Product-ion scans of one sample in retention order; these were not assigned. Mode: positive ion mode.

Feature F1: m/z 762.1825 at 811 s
# s, >50%
149.0453, 534.9717
# m, 10-50%
147.0661, 221.0851, 400.9857, 460.9527
# w, <10%
225.0436, 239.0957, 281.0524, 418.9958

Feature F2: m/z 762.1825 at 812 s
# s, >50%
727.0996
# m, 10-50%
711.0612, 726.1882

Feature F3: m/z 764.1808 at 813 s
# s, >50%
729.1208
# m, 10-50%
713.1019, 728.3896

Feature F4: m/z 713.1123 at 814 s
# s, >50%
149.0453, 536.9697
# m, 10-50%
147.0659, 221.0849, 400.9851, 402.9841, 460.9526, 462.9494, 534.9722, 535.9735

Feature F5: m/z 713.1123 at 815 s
# s, >50%
625.0325
# m, 10-50%
221.0313, 417.0386, 489.1230, 491.1096, 550.9678, 624.0543
# w, <10%
223.1307, 550.0450, 622.9915

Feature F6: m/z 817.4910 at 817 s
# s, >50%
282.9669
# m, 10-50%
535.4249, 557.4550
# w, <10%
575.4277

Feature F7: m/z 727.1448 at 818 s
# s, >50%
711.1964
# m, 10-50%
623.0161, 668.9871, 709.5132, 710.4907, 718.1152
# w, <10%
489.0593, 642.2197, 667.3723, 708.6788

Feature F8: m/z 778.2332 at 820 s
# s, >50%
743.1071
# m, 10-50%
505.0587, 741.9203
# w, <10%
371.0582, 372.0940, 373.0678, 431.0830, 447.0339, 503.0890, 504.0853

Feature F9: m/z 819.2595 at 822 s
# s, >50%
283.0924, 374.9547, 536.4683
# m, 10-50%
285.0272, 480.7295, 556.2481, 558.5233, 801.2996, 801.9396, 803.1600

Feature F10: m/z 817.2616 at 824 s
# s, >50%
283.0389
# m, 10-50%
535.5020, 557.6325, 799.8114
# w, <10%
483.2032, 575.4620, 595.1826, 781.5815, 798.6901, 800.7249

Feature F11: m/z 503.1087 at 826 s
# s, >50%
149.0453, 281.0520, 299.0624
# m, 10-50%
147.0660, 221.0849, 326.9667, 341.0188, 344.9772, 359.0294, 415.0380

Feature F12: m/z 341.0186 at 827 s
# s, >50%
341.0187
# m, 10-50%
324.9875
# w, <10%
97.1012, 98.1045, 111.1172, 136.1208, 150.1361, 305.3123, 323.3230, 326.9680

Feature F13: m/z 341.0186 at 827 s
# s, >50%
323.3141
# m, 10-50%
305.3138, 324.7108
# w, <10%
306.3427, 322.3079, 325.9153

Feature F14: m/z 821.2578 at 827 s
# s, >50%
271.1693, 375.0577, 375.9943, 377.1757, 449.1928, 469.2045, 533.1450, 605.3236, 759.0275
# m, 10-50%
765.1865

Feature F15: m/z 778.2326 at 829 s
# s, >50%
743.0111
# m, 10-50%
373.1812, 447.1272, 505.1459
# w, <10%
357.1173, 431.2151, 445.2291, 446.1260, 503.2844, 504.2005

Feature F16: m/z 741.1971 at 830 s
# s, >50%
503.1288
# m, 10-50%
281.2095, 355.1138, 429.0807, 611.4544, 683.2186, 723.4762
# w, <10%
389.4453, 681.2399, 705.1594

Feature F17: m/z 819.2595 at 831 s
# s, >50%
375.1617
# m, 10-50%
220.9661, 283.0473, 532.9116, 537.1431, 557.6896, 696.2246, 743.9191, 760.0225, 801.6869

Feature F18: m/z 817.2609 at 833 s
# s, >50%
282.9451, 799.6483
# m, 10-50%
456.9801, 535.5344, 550.3152, 557.5240, 648.9380, 754.2139, 759.7128
# w, <10%
800.8832

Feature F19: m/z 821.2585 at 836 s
# s, >50%
761.6216, 803.1716
# m, 10-50%
475.2018, 522.1454, 671.2356, 675.5982, 736.1927, 763.1034, 776.7086, 785.0374

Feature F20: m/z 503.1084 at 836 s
# s, >50%
149.0453, 281.0519, 299.0626
# m, 10-50%
147.0663, 221.0846, 264.2714, 326.9661, 341.0201, 344.9769, 415.0388

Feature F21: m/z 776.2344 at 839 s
# s, >50%
741.2208
# m, 10-50%
280.9566, 355.1630, 370.9978, 429.1143, 445.0913, 503.1472, 519.1867, 740.5302
# w, <10%
297.0825

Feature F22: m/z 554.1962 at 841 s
# s, >50%
373.0748, 447.0956
# m, 10-50%
371.0758, 372.1505
# w, <10%
221.1478, 445.1142, 446.1323, 537.0018

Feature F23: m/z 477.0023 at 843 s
# s, >50%
459.3710, 460.0873, 460.9869
# m, 10-50%
416.4900, 417.4016, 441.1101, 462.1042
# w, <10%
193.2177, 391.8443, 419.0343

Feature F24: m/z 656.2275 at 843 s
# s, >50%
355.0709
# m, 10-50%
223.0645, 266.9992, 281.0521, 285.0108, 299.0625, 341.0184
# w, <10%
221.0848, 359.0291, 371.1030

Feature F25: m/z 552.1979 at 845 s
# s, >50%
355.0710
# m, 10-50%
221.0854, 223.0645, 281.0525, 285.0105, 299.0629, 341.0186, 359.0312
# w, <10%
267.0002, 474.9651

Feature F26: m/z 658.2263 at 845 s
# s, >50%
595.1739
# m, 10-50%
357.1612, 373.0915, 447.2073, 594.4109
# w, <10%
223.0863, 355.0354, 356.0692, 371.1570, 446.2277

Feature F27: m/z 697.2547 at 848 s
# s, >50%
637.2260, 638.6017, 679.3470
# m, 10-50%
547.4993, 609.0497, 612.2904, 635.0932, 639.2717, 669.6081, 680.6217

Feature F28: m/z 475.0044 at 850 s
# s, >50%
172.0966, 457.3421, 458.9498
# m, 10-50%
173.0728, 415.3728, 419.3251, 439.2401, 440.1542, 443.2094, 459.9991

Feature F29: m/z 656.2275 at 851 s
# s, >50%
355.0711
# m, 10-50%
223.0651, 267.0005, 281.0532, 285.0099, 299.0629, 341.0202
# w, <10%
221.0855, 359.0306, 429.0921

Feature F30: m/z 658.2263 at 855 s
# s, >50%
595.0886
# m, 10-50%
357.0692, 373.0891, 594.2711, 641.4440
# w, <10%
355.0409, 356.1660, 447.1793, 593.2134, 640.5396

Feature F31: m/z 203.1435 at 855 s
# s, >50%
143.1486, 175.1862, 185.1596, 193.0150
# m, 10-50%
121.1224, 133.1622, 144.1651, 145.1572, 188.1384, 194.0564

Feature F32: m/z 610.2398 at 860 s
# s, >50%
281.0519, 355.0702
# m, 10-50%
147.0659, 149.0453, 223.0646, 285.0103, 299.0631, 341.0177, 344.9769, 415.0383

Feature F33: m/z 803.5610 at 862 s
# s, >50%
219.1452, 220.1357, 786.4239
# m, 10-50%
221.1526, 785.4078
# w, <10%
203.1691, 204.1938, 729.8917, 730.6105, 784.3802

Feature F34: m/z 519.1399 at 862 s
# s, >50%
149.0452, 281.0519, 299.0623
# m, 10-50%
147.0663, 221.0853, 326.9651, 341.0194, 344.9768, 415.0382
# w, <10%
359.0277

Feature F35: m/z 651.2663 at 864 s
# s, >50%
591.1118, 593.3056, 633.2071
# m, 10-50%
493.1359, 523.2698, 561.2636, 569.0898, 595.2187, 608.5985, 634.5344

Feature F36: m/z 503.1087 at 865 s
# s, >50%
149.0453, 281.0521, 299.0625
# m, 10-50%
147.0662, 221.0850, 326.9668, 341.0189, 344.9774, 359.0301, 415.0380

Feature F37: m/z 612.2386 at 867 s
# s, >50%
521.2269, 595.2604
# m, 10-50%
520.4493, 563.1768
# w, <10%
527.1260, 554.1633, 579.2719, 593.8867, 603.9721

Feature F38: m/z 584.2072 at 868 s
# s, >50%
535.0818
# m, 10-50%
237.0492, 239.0464
# w, <10%
237.9972, 373.0828, 567.4344

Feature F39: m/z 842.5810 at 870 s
# s, >50%
757.3036, 782.2557, 783.2880
# m, 10-50%
615.0214, 667.6198, 758.4014, 784.2334, 806.6028, 824.4868, 825.5368

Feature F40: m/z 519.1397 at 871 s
# s, >50%
281.0515
# m, 10-50%
142.9801, 149.0448, 157.9258, 170.8921, 239.1862, 299.0612, 317.9926, 370.2828, 386.0662

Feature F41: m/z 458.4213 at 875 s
# s, >50%
174.1705, 325.3370
# m, 10-50%
440.4086
# w, <10%
156.1636, 441.2944

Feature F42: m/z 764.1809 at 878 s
# s, >50%
747.0938
# m, 10-50%
657.0680, 746.2292
# w, <10%
729.1349

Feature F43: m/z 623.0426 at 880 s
# s, >50%
534.9717
# m, 10-50%
147.0660, 149.0453
# w, <10%
221.0848, 400.9856, 460.9519

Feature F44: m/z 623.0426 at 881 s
# s, >50%
534.9227
# m, 10-50%
400.9146
# w, <10%
460.9418, 615.0259

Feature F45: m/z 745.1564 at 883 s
# s, >50%
655.0834, 727.0251
# m, 10-50%
623.0349, 697.1043, 711.2245, 727.6760, 728.5992
# w, <10%
565.1338, 609.0297, 654.0134

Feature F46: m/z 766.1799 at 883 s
# s, >50%
749.2685
# m, 10-50%
748.5148
# w, <10%
659.1646, 731.0934

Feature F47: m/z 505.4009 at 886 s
# s, >50%
487.2763, 496.9565
# m, 10-50%
421.0413, 445.0836, 447.2624, 488.2949
# w, <10%
207.1334, 407.2593, 417.1530, 489.0775

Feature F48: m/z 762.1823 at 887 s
# s, >50%
149.0453, 400.9856, 534.9719
# m, 10-50%
147.0660, 221.0848, 281.0518, 355.0710, 418.9961, 460.9520, 475.0046

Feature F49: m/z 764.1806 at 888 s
# s, >50%
729.1193, 747.0901
# w, <10%
507.0588, 581.1823, 657.2393, 713.1786, 745.7255

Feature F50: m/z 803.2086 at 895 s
# s, >50%
357.1479, 491.2401, 743.4605, 745.1447, 777.1645, 785.0378, 785.7119
# m, 10-50%
673.2923, 685.1530, 767.2972

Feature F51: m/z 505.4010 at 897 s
# s, >50%
487.4609, 497.0225
# m, 10-50%
417.2444, 445.2044, 447.4065, 469.7276, 488.4433, 489.1529
# w, <10%
283.1356, 375.2459

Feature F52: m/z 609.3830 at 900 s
# s, >50%
475.3301, 591.4421, 609.3813
# m, 10-50%
419.2867, 549.2347, 550.5549, 551.5107, 553.4331, 590.5771, 592.4057

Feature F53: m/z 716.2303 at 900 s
# s, >50%
237.0800, 355.0710
# m, 10-50%
223.0645, 267.0002, 281.0519, 285.0099, 299.0626, 341.0187, 359.0296, 429.0907

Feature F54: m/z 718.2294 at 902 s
# s, >50%
237.0800, 355.0710, 357.0686
# m, 10-50%
239.0767, 281.0522, 341.0176, 343.0169, 356.0718, 359.0297, 361.0273

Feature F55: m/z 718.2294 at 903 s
# s, >50%
669.0264
# m, 10-50%
373.0737, 429.0225, 430.0941, 431.0348, 447.0749, 653.0875, 683.0557
# w, <10%
445.0833, 446.0601

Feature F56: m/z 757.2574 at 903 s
# s, >50%
672.2516, 688.7394, 697.4066, 739.7177
# m, 10-50%
255.1734, 495.0678, 513.1732, 698.3685, 724.5212, 729.1012

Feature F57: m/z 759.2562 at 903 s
# s, >50%
699.3539, 715.2532, 741.4966
# m, 10-50%
315.0882, 487.0690, 499.4454, 504.1464, 569.3864, 723.5294, 724.8990

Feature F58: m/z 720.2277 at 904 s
# s, >50%
671.1534
# m, 10-50%
373.0779, 431.0964, 432.0672, 433.1403, 447.1053, 449.0717, 655.0220, 670.1774, 685.2007

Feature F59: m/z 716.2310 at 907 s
# s, >50%
237.0799, 341.0185, 355.0706
# m, 10-50%
223.0639, 266.9996, 281.0518, 285.0105, 299.0622, 359.0292, 429.0896

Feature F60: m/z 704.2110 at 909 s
# s, >50%
355.0708
# m, 10-50%
223.0643, 225.0442, 266.9997, 281.0520, 285.0105, 299.0624, 341.0188, 359.0296
# w, <10%
429.0899

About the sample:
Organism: Homo sapiens
MS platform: LTQ Velos ETD
Material: cerebrospinal fluid
Clinical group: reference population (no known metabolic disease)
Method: lipidomics LC-MS/MS positive mode
Dataset: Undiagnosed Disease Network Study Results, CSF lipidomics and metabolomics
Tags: metabolomics, lipidomics, rare disease, undiagnosed diseases, cerebrospinal fluid
